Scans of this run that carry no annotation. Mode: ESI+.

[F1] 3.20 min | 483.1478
167.0725:4, 176.0449:5, 185.0439:5, 251.1256:8, 252.1292:5,
261.1010:5, 267.1555:8, 271.1330:6, 329.0842:22, 339.1044:7,
381.1247:5, 421.1481:18, 422.1483:4, 423.1264:8, 480.2505:6,
481.2082:8, 481.2602:25, 483.1491:100

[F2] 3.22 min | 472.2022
158.0851:5, 171.0942:7, 237.0303:4, 247.0875:7, 249.1138:10,
275.0831:8, 293.0915:6, 390.2354:9, 408.2411:5, 454.1920:37,
455.1965:15, 456.1918:5, 469.1929:5, 469.2527:8, 469.2725:8,
470.2446:5, 470.2894:7, 472.2016:100

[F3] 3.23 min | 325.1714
83.0865:9, 126.0925:29, 136.0770:27, 137.0614:10, 145.0496:10,
159.0814:7, 164.0721:15, 167.0714:14, 182.0825:19, 187.0768:7,
202.1103:10, 249.1122:10, 263.1632:9, 305.1367:43, 306.1425:8,
307.1470:8, 323.1484:100, 323.1831:17

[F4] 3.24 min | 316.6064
98.9758:49, 105.0347:33, 107.0499:17, 110.9760:30, 116.9871:31,
123.0435:29, 128.9875:20, 146.9974:21, 149.0608:100, 159.0819:44,
167.0715:56, 187.0774:40, 209.0500:18, 219.1028:17, 229.0759:23,
231.0923:25, 247.0876:46, 249.1124:63

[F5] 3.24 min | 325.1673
126.0930:20, 136.0776:18, 159.0806:11, 164.0717:13, 165.0547:10,
167.0720:19, 180.0676:13, 181.0525:21, 182.0841:11, 187.0784:11,
232.0256:11, 249.1157:25, 263.1628:14, 305.1370:39, 307.1523:13,
323.1476:100, 323.1854:30, 325.1664:34

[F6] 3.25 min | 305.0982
95.0885:8, 97.0638:9, 115.0774:14, 119.0856:37, 121.1028:19,
159.1180:100, 160.1219:13, 161.1337:21, 163.1135:14, 167.0700:9,
181.0510:20, 185.1344:9, 203.1449:33, 221.1544:11, 229.0768:12,
247.0864:16, 249.1120:11, 289.1410:13

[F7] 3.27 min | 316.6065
98.9760:53, 105.0344:47, 110.9759:19, 116.9873:19, 123.0456:18,
128.9864:23, 146.9990:29, 149.0608:100, 158.9995:17, 159.0854:40,
167.0709:71, 181.0517:36, 187.0771:28, 189.0923:24, 219.1021:33,
231.1026:22, 247.0872:20, 249.1136:62

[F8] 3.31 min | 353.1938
107.0478:3, 123.0434:3, 126.0585:3, 137.0610:6, 145.1016:3,
151.0415:5, 166.0868:4, 181.0513:9, 211.0727:3, 219.0181:3,
245.0664:3, 293.1142:3, 293.1395:5, 333.1707:8, 334.1716:5,
335.1856:6, 351.1783:65, 353.1942:100

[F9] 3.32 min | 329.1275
149.0610:10, 159.0338:9, 184.0444:9, 185.0517:11, 199.0621:10,
203.0603:19, 211.0670:12, 217.0766:11, 229.0772:34, 247.0859:46,
265.1105:11, 267.1570:10, 283.1219:56, 301.1330:100, 302.1339:10,
311.1169:10, 319.1441:14, 329.1284:16

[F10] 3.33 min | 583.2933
181.0521:2, 267.1574:76, 268.1604:9, 337.1059:7, 337.1633:4,
338.1105:2, 339.1811:4, 341.1949:2, 525.2853:6, 581.3141:3,
583.2931:100

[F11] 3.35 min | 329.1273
184.0426:10, 185.0519:15, 203.0596:16, 211.0662:12, 215.0596:13,
217.0732:12, 225.0819:11, 229.0771:35, 243.0907:14, 247.0871:57,
267.0925:11, 267.1590:19, 283.1219:35, 285.1023:13, 287.0819:13,
301.1325:100, 302.1365:10, 329.1290:13

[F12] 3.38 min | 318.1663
107.0502:33, 149.0616:29, 150.0647:20, 181.0494:79, 189.0445:22,
207.0546:19, 227.0609:42, 237.0325:20, 245.0703:73, 251.0793:39,
252.1982:100, 253.1993:19, 263.0799:28, 270.2078:94, 271.2140:27,
277.0987:20, 315.6613:55, 316.1567:24

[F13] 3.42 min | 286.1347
128.0719:18, 135.0234:11, 189.0373:11, 191.0790:10, 211.0818:10,
213.0729:13, 213.1069:14, 223.0544:21, 227.0598:18, 229.0924:17,
231.0833:24, 239.0890:19, 242.2107:11, 245.0703:21, 249.0934:25,
257.0980:100, 258.1006:13, 286.1338:30

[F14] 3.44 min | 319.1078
89.0611:24, 98.9755:44, 116.9859:15, 123.0437:29, 133.0868:21,
147.0450:24, 153.0563:16, 167.0345:100, 167.0711:99, 181.0496:16,
190.0383:21, 196.0984:30, 205.0869:29, 227.0249:21, 229.0749:17,
240.0839:74, 245.0726:22, 247.0879:43

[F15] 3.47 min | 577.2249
211.0967:7, 263.0813:19, 265.1415:12, 267.1549:6, 291.1223:29,
305.1359:8, 307.1522:59, 308.1549:9, 309.1684:11, 337.1057:11,
387.0742:7, 387.1696:7, 405.0870:20, 415.1654:14, 416.1690:11,
423.0956:10, 575.1776:11, 577.2264:100

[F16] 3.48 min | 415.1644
171.0345:3, 189.0440:4, 209.0494:7, 227.0602:35, 228.0632:4,
245.0708:96, 246.0740:10, 263.0813:100, 264.0846:11, 265.0849:2,
281.0915:6, 415.1646:9

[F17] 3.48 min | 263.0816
115.0555:27, 117.0707:26, 119.0850:22, 128.0623:24, 145.0659:100,
147.0820:26, 155.0603:38, 156.0599:16, 171.0328:25, 173.0611:82,
189.0444:30, 190.0638:93, 205.0898:19, 209.0508:18, 217.0816:35,
227.0619:65, 245.0703:61, 263.0826:33

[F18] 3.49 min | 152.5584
97.9670:60, 98.9862:18, 115.9770:36, 133.9896:35, 139.0084:100,
143.0015:27

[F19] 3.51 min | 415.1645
171.0332:3, 189.0447:6, 209.0495:8, 227.0603:38, 228.0634:4,
245.0709:99, 246.0743:11, 263.0815:100, 264.0850:10, 281.0916:6,
415.1644:7

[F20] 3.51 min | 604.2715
227.0602:8, 245.0708:28, 246.0743:3, 263.0813:52, 264.0847:5,
281.0916:3, 415.1647:100, 416.1682:20, 417.1689:4, 433.1749:5

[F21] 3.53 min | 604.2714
227.0603:11, 245.0710:38, 246.0746:4, 263.0813:72, 264.0848:8,
281.0922:5, 415.1647:100, 416.1684:20, 417.1699:4, 433.1744:5

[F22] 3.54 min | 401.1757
211.0940:100, 229.0928:67, 230.0948:16, 231.0847:19, 245.0714:25,
247.1026:53, 248.1042:11, 249.0936:64, 263.0814:27, 337.1593:57,
339.1773:19, 355.1698:51, 357.1881:16, 365.1523:18, 373.1800:19,
383.1660:82, 384.1686:15, 399.1908:30

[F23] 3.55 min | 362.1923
107.0499:48, 133.0872:52, 137.0609:78, 167.0722:64, 206.1170:100,
221.1651:37, 227.0584:28, 229.0763:25, 245.0724:71, 247.1041:26,
263.0818:44, 342.1707:26, 345.1680:30, 346.2500:77, 360.1477:35,
360.1853:28, 360.2154:27, 362.1955:57

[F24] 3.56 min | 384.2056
89.0599:9, 107.0500:12, 133.0869:8, 163.0293:3, 177.0074:3,
177.1122:4, 181.0462:3, 191.0711:3, 207.0550:4, 251.0811:7,
268.0969:3, 277.0958:5, 359.6840:4, 365.1948:5, 381.1937:8,
381.6994:16, 382.1950:10, 384.2056:100

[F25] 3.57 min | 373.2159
89.0599:90, 95.0858:22, 107.0496:70, 109.1023:62, 119.0874:23,
123.0811:23, 133.0876:79, 135.1187:100, 137.0966:29, 149.0611:49,
175.1486:43, 177.0089:21, 177.1132:62, 193.1594:83, 211.1710:98,
225.0434:27, 353.1506:36, 371.1578:43

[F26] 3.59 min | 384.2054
89.0603:10, 98.9753:3, 107.0500:14, 133.0867:8, 158.9978:4,
177.1130:4, 207.0519:4, 211.0748:3, 233.0703:6, 251.0815:5,
277.0979:5, 301.0968:4, 359.6850:4, 365.1940:5, 381.1954:8,
381.6990:13, 382.1944:11, 384.2057:100

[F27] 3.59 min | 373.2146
89.0600:100, 98.9774:21, 107.0497:49, 133.0864:83, 135.1175:24,
137.0614:22, 144.0807:19, 149.0601:46, 158.9956:20, 177.0085:20,
177.1128:27, 211.0760:41, 225.0434:27, 279.1372:20, 353.1501:28,
371.1619:34, 371.2039:25, 373.2149:27

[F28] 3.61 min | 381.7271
89.0594:23, 107.0495:100, 158.9987:27, 177.0064:30, 207.0586:25,
225.0439:20, 225.1102:22, 237.1600:51, 251.0799:24, 268.1002:22,
277.0961:26, 291.0898:28, 301.0981:21, 359.1856:21, 363.1816:22,
365.1954:25, 379.1710:61, 379.2094:71

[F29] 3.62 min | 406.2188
89.0604:5, 133.0874:6, 144.0806:2, 163.0292:2, 177.1118:3,
207.0546:3, 218.0988:2, 233.0707:3, 251.0815:4, 277.0957:4,
381.1952:2, 381.6992:3, 389.1952:3, 391.2144:4, 403.2097:9,
403.7120:14, 404.2108:5, 406.2192:100

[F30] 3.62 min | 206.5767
84.9597:21, 98.9869:11, 116.9963:10, 134.0202:12, 143.0269:13,
144.9913:7, 152.0317:100, 153.0246:7, 156.9753:15, 159.0394:10,
161.0372:31, 164.0489:13, 165.0700:10, 172.0486:11, 174.9850:42,
177.0596:13, 184.9680:12, 194.0752:10

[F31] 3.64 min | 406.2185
89.0601:9, 133.0872:7, 144.0772:2, 177.1134:3, 196.0872:2,
207.0548:4, 218.0993:2, 233.0723:3, 251.0809:6, 277.0953:4,
321.1227:3, 381.6956:2, 389.1932:2, 391.2053:2, 403.2116:12,
403.7112:14, 404.2114:4, 406.2189:100

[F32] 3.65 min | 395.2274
89.0607:100, 105.0340:14, 107.0509:21, 124.0851:16, 133.0653:12,
133.0870:78, 144.0784:17, 166.0871:12, 177.1147:42, 180.1033:21,
188.1073:15, 204.0444:23, 204.1042:34, 206.1165:15, 252.0721:14,
377.1972:16, 393.1879:72, 393.2237:48

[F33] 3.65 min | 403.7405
89.0604:81, 133.0869:96, 161.0643:24, 177.1124:58, 196.0876:44,
207.0549:54, 215.0234:27, 218.1010:35, 233.0735:53, 240.1143:52,
247.0850:33, 251.0810:100, 262.1258:31, 267.0557:28, 277.0962:64,
285.0664:25, 321.1227:37, 381.1955:60

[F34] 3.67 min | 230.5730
77.0391:8, 95.0498:13, 100.9912:4, 105.0347:82, 106.0388:8,
117.0017:5, 119.0019:4, 145.0175:4, 149.0606:25, 150.0639:3,
160.9920:23, 163.0293:8, 179.0029:46, 181.0396:4, 197.0134:76,
198.0163:7, 215.0238:100, 216.0272:8

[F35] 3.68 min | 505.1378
160.9925:9, 179.0025:21, 181.0491:3, 197.0133:34, 198.0160:3,
215.0236:50, 216.0270:3, 233.0353:3, 233.0790:5, 249.0451:16,
267.0552:73, 268.0582:9, 285.0656:100, 286.0691:13, 295.0499:96,
296.0538:12, 313.0604:83, 314.0630:12

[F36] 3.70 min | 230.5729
77.0393:10, 95.0497:10, 100.9913:3, 105.0347:78, 106.0380:8,
117.0021:4, 145.0186:4, 149.0606:24, 150.0636:4, 160.9920:21,
163.0287:8, 179.0025:47, 180.0046:3, 181.0395:4, 197.0134:76,
198.0163:7, 215.0236:100, 216.0273:8

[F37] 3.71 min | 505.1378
160.9923:8, 163.0295:3, 179.0028:18, 181.0486:5, 197.0132:33,
215.0237:51, 216.0260:4, 233.0803:4, 249.0439:13, 267.0553:73,
268.0585:10, 285.0655:100, 286.0693:12, 293.1362:3, 295.0499:97,
296.0538:13, 313.0606:80, 314.0648:12

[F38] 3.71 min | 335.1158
105.0340:92, 106.0378:7, 145.0183:9, 149.0605:21, 160.9922:13,
163.0289:22, 179.0024:27, 181.0396:16, 197.0132:43, 207.0554:15,
215.0239:64, 216.0266:4, 225.0654:10, 230.0715:100, 249.0446:8,
267.0548:40, 285.0654:52, 286.0685:6

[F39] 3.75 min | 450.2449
89.0599:5, 133.0862:5, 144.0779:4, 177.1125:4, 196.0869:3,
233.0714:2, 240.1143:2, 247.0872:2, 251.0828:4, 277.0966:4,
301.0980:2, 321.1211:2, 425.2235:2, 425.7216:2, 447.2366:23,
447.7385:14, 448.2399:6, 450.2444:100

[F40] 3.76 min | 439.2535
89.0603:35, 124.0822:5, 133.0872:41, 177.1123:14, 181.0511:6,
221.1402:5, 229.0765:11, 231.0979:14, 233.0805:78, 234.0823:6,
247.0883:17, 285.1187:8, 301.0958:16, 319.1057:7, 419.2433:4,
421.2198:5, 436.2412:15, 437.2515:100

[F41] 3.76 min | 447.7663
89.0598:100, 133.0875:97, 177.1113:47, 218.0980:25, 229.0762:25,
233.0769:57, 240.1158:33, 247.0872:52, 251.0806:53, 259.1153:53,
277.0969:45, 301.0981:34, 303.1049:23, 425.2251:35, 425.7281:24,
445.1891:40, 445.2396:67, 446.2474:28

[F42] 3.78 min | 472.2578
89.0611:4, 133.0878:5, 144.0785:3, 166.0913:2, 177.1139:3,
221.1388:1, 233.0776:2, 251.0815:2, 261.1094:2, 263.1282:2,
265.1403:2, 301.0977:3, 347.1732:2, 447.2362:2, 469.2497:18,
469.7513:10, 470.2611:4, 472.2578:100

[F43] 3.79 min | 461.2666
89.0603:94, 109.0651:18, 124.0867:17, 125.0966:20, 133.0864:100,
144.0789:34, 149.0976:24, 156.0125:31, 167.1070:83, 177.1131:51,
204.0445:46, 233.0790:36, 251.1625:52, 279.0905:95, 289.1062:21,
320.1980:18, 445.1923:19, 459.2401:22

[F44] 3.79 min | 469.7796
89.0597:36, 133.0866:44, 144.0778:15, 166.0894:10, 177.1129:37,
196.0874:10, 251.0826:14, 251.1259:9, 262.1227:10, 277.0942:15,
301.0949:14, 347.1732:10, 351.1816:10, 447.2350:11, 449.2521:11,
451.2690:9, 467.2597:100, 468.2621:41

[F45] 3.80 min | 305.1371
95.0870:9, 98.9860:11, 108.0455:10, 111.0460:11, 122.0606:24,
138.0935:16, 140.1073:9, 150.0565:13, 181.1255:10, 191.1065:8,
202.1223:12, 217.0800:13, 229.0774:9, 235.0883:10, 245.0725:11,
288.1973:12, 303.1187:14, 305.1355:100

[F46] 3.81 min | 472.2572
89.0596:5, 133.0865:8, 166.0911:2, 177.1133:3, 196.0880:2,
233.0778:4, 257.0692:2, 259.0883:2, 261.1057:3, 265.1424:2,
275.0795:3, 277.0981:2, 347.1706:2, 447.0966:7, 469.2527:18,
469.7517:11, 470.2708:5, 472.2573:100

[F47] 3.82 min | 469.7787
89.0606:15, 133.0871:20, 156.0777:12, 165.0893:6, 177.1123:6,
233.0807:11, 251.1296:6, 257.0715:8, 261.1057:7, 351.1745:6,
409.2174:5, 429.0836:5, 447.0965:24, 448.1012:6, 449.2495:8,
451.2686:6, 467.2611:100, 468.2646:33

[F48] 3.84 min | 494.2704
89.0601:3, 133.0860:4, 144.0786:3, 166.0907:1, 177.1130:3,
188.1040:1, 196.0865:1, 221.1397:1, 233.0727:1, 251.0806:1,
265.1429:1, 267.1588:2, 277.0987:1, 469.2495:1, 491.2619:12,
491.7648:8, 492.2632:5, 494.2709:100

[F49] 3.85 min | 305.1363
105.0315:4, 109.1007:4, 146.0975:4, 149.0604:4, 156.0760:4,
179.0041:4, 180.1011:6, 197.0130:6, 199.0657:4, 215.0232:10,
217.0764:4, 234.1487:4, 241.0796:4, 272.1988:7, 288.1953:6,
290.2122:6, 303.1216:7, 305.1360:100

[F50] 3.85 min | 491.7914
89.0606:82, 133.0871:100, 144.0785:39, 166.0912:27, 177.1143:67,
180.1038:23, 218.1027:23, 221.1391:31, 233.0758:39, 265.1404:29,
267.1563:22, 277.1015:32, 303.1424:35, 469.2509:28, 473.2564:22,
489.2636:86, 490.2400:26, 490.2758:32

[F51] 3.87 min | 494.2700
89.0605:8, 128.0705:15, 133.0862:8, 177.1138:4, 180.1053:7,
233.0793:8, 265.1424:4, 267.1571:4, 277.1008:3, 299.2371:4,
474.3575:100, 475.2690:4, 475.3591:37, 476.3640:10, 491.2611:19,
491.7625:6, 492.2648:9, 494.2711:88

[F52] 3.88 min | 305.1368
105.0350:16, 107.0491:13, 134.0958:9, 148.0781:11, 151.0399:8,
179.1342:10, 180.1011:17, 211.0719:8, 215.0261:9, 217.0743:8,
221.0771:15, 260.2030:12, 265.0656:19, 288.1975:66, 289.1967:11,
303.1202:18, 303.1646:9, 305.1353:100

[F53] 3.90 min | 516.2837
89.0600:4, 107.0487:1, 133.0862:3, 135.1180:2, 144.0786:2,
177.1130:3, 211.1710:1, 221.1368:1, 225.0439:1, 251.0752:1,
277.1017:1, 305.1358:3, 307.1553:1, 355.1223:2, 513.2756:9,
513.7788:6, 514.2808:3, 516.2834:100

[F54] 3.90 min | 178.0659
56.9652:3, 77.0387:5, 79.0548:5, 91.0559:3, 95.0492:9,
105.0465:13, 105.0695:5, 107.0496:100, 108.0541:5, 109.0229:5,
115.0534:3, 123.0116:3, 133.0652:7, 144.9975:3, 158.0689:3,
163.0081:10, 164.0111:2, 169.0179:3

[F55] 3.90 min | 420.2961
107.0486:26, 107.0856:15, 109.1028:18, 142.1251:19, 155.1074:46,
160.1320:22, 173.1178:32, 196.1339:36, 229.1446:100, 269.0720:17,
270.0613:18, 294.1368:29, 377.1418:49, 402.2860:19, 403.2057:18,
405.1916:16, 418.2264:20, 420.2927:57

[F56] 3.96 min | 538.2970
89.0611:10, 133.0872:9, 180.1030:9, 225.1112:8, 259.0863:6,
261.1060:4, 277.0927:8, 281.1743:3, 283.1534:3, 309.1647:3,
316.1138:3, 337.1094:5, 339.1548:11, 535.2095:5, 535.2866:36,
535.7866:5, 536.2913:13, 538.2987:100

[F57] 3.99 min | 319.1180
105.0699:3, 107.0499:100, 108.0518:10, 119.0837:2, 121.0637:4,
133.0649:21, 134.0676:4, 145.0661:9, 147.0813:9, 161.0975:3,
187.1136:6, 259.0908:5, 261.1034:3, 277.0987:3

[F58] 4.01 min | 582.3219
89.0601:3, 123.0429:1, 124.0404:1, 133.0863:4, 144.0772:3,
166.0922:2, 177.1128:3, 188.1039:1, 221.1399:1, 267.1579:2,
331.1710:1, 335.1820:1, 337.1048:1, 375.1794:1, 579.3154:7,
579.8154:5, 580.3165:3, 582.3223:100

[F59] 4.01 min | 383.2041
122.0611:2, 179.1312:5, 262.2170:8, 267.1200:4, 290.2125:100,
291.2155:18, 292.2209:3, 308.2224:21, 309.2240:5, 364.2449:4,
365.1881:2, 381.1950:6, 381.2201:8, 383.2050:10

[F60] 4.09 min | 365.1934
107.0502:17, 109.1023:7, 135.0452:7, 149.0583:10, 154.1244:8,
165.0549:10, 165.0904:13, 166.0596:6, 167.0714:9, 225.1088:7,
249.1096:43, 291.1248:6, 307.1525:11, 346.2389:7, 349.2000:16,
353.1060:7, 363.1793:70, 365.1937:100

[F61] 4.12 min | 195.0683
84.9601:5, 95.0859:5, 105.0328:5, 107.0484:45, 115.0061:6,
135.0447:13, 138.0347:5, 143.0272:18, 152.0318:100, 155.0383:6,
159.0376:7, 161.0359:29, 165.0400:7, 165.0725:7, 172.0448:8,
174.9861:10, 177.0423:5, 181.0652:4

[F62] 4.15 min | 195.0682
95.0496:6, 107.0501:25, 128.0571:6, 133.0183:6, 134.0230:5,
135.0430:13, 138.0323:5, 143.0258:21, 151.0244:5, 151.0718:4,
152.0322:100, 159.0374:5, 160.0282:5, 161.0367:29, 165.0393:9,
165.0735:8, 172.0486:9, 174.9856:6

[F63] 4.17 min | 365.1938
123.0452:5, 143.1062:5, 163.0735:5, 167.0722:12, 207.0990:5,
225.1087:6, 247.0846:4, 249.1073:7, 249.1473:23, 265.0917:4,
267.1579:6, 346.2390:4, 347.1872:4, 349.1976:14, 363.1335:6,
363.1786:42, 363.2107:20, 365.1937:100

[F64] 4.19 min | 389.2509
108.0819:1, 189.1106:2, 211.0614:1, 217.0822:1, 227.1221:1,
229.0757:2, 235.0953:3, 245.0705:1, 247.0862:4, 265.0945:1,
289.1068:2, 333.1664:1, 370.2769:2, 373.1950:1, 387.1772:3,
387.2389:2, 387.2721:2, 389.2511:100

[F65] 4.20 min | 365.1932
109.0664:5, 123.0414:6, 181.0522:4, 193.1308:4, 195.1001:7,
211.1437:5, 243.0961:6, 247.0872:8, 249.1155:4, 249.1469:21,
265.0923:6, 267.1577:8, 347.1849:8, 349.1996:9, 349.2497:4,
363.1778:32, 363.2119:15, 365.1932:100

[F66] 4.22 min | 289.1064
107.0848:14, 120.0834:14, 132.0816:22, 163.1343:14, 176.1079:15,
176.1423:18, 178.0598:12, 185.0841:14, 203.0970:26, 219.0890:13,
221.1067:24, 229.0777:23, 246.2206:17, 247.0869:44, 265.0959:17,
271.0882:12, 272.1990:14, 274.2173:100

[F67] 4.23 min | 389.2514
119.0858:4, 189.1057:4, 217.0811:11, 229.0756:6, 233.1025:5,
235.0954:8, 247.0897:13, 251.1265:17, 265.0992:5, 271.0875:5,
277.1067:5, 291.1568:4, 295.1362:5, 333.1683:7, 373.2011:9,
387.1756:11, 387.2381:23, 389.2510:100

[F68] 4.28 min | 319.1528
81.0691:8, 105.0340:16, 123.0427:9, 137.0603:9, 161.0959:11,
178.0866:7, 196.1016:9, 203.0697:100, 204.0712:8, 211.0735:19,
212.1028:8, 217.0787:12, 245.0775:24, 247.0853:11, 259.0800:8,
271.0838:8, 317.1764:17, 319.1512:41

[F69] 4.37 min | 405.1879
123.0810:7, 125.0978:14, 143.0710:6, 149.0587:10, 157.0862:7,
199.0977:9, 227.1273:23, 238.0759:8, 249.1119:12, 256.0825:11,
260.1302:30, 363.1603:11, 381.1676:8, 387.1944:7, 403.1727:19,
403.2092:27, 403.2645:7, 405.1889:100

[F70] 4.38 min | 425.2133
123.0412:7, 125.0954:4, 180.1034:4, 193.1231:3, 207.1012:3,
209.0799:9, 213.0457:3, 219.1493:4, 223.0943:3, 237.1592:10,
269.1734:3, 273.1022:4, 351.2162:8, 422.2196:6, 422.2574:8,
423.1994:23, 423.2334:29, 425.2147:100

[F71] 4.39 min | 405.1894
97.1013:9, 123.0813:12, 125.0964:12, 143.0716:9, 149.0588:11,
189.1100:8, 199.0962:10, 227.1288:29, 245.1379:15, 249.1099:26,
260.1253:9, 289.1436:10, 291.1175:9, 307.1508:9, 403.1786:24,
403.2080:33, 403.2630:12, 405.1891:100

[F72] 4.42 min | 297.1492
91.0544:9, 105.0338:27, 107.0493:31, 109.0666:8, 120.0564:14,
129.0701:12, 133.0635:15, 135.0440:33, 137.0626:9, 163.0764:18,
197.0129:13, 215.0230:12, 225.0913:41, 227.1070:9, 249.2328:26,
277.2278:100, 278.2314:23, 295.2379:83

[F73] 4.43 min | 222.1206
81.0725:19, 112.9925:35, 131.0026:100, 141.0230:20, 146.9998:25,
149.0135:81, 155.0384:33, 157.0176:23, 167.0239:37, 174.9854:19,
175.0283:24, 176.9811:20, 193.0387:21, 199.0628:20, 201.0469:18,
203.0596:19, 213.0801:64, 217.0746:35

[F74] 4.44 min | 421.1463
109.1012:2, 121.1021:2, 149.1340:2, 155.1053:1, 159.1159:1,
173.1180:1, 195.1387:2, 222.1211:3, 229.0692:2, 229.1428:3,
269.1754:7, 277.2184:2, 287.1171:2, 351.1853:3, 369.1969:2,
387.2057:2, 419.2403:23, 421.1472:100

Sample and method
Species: Homo sapiens
Instrument: impact
Material: Stool
Method: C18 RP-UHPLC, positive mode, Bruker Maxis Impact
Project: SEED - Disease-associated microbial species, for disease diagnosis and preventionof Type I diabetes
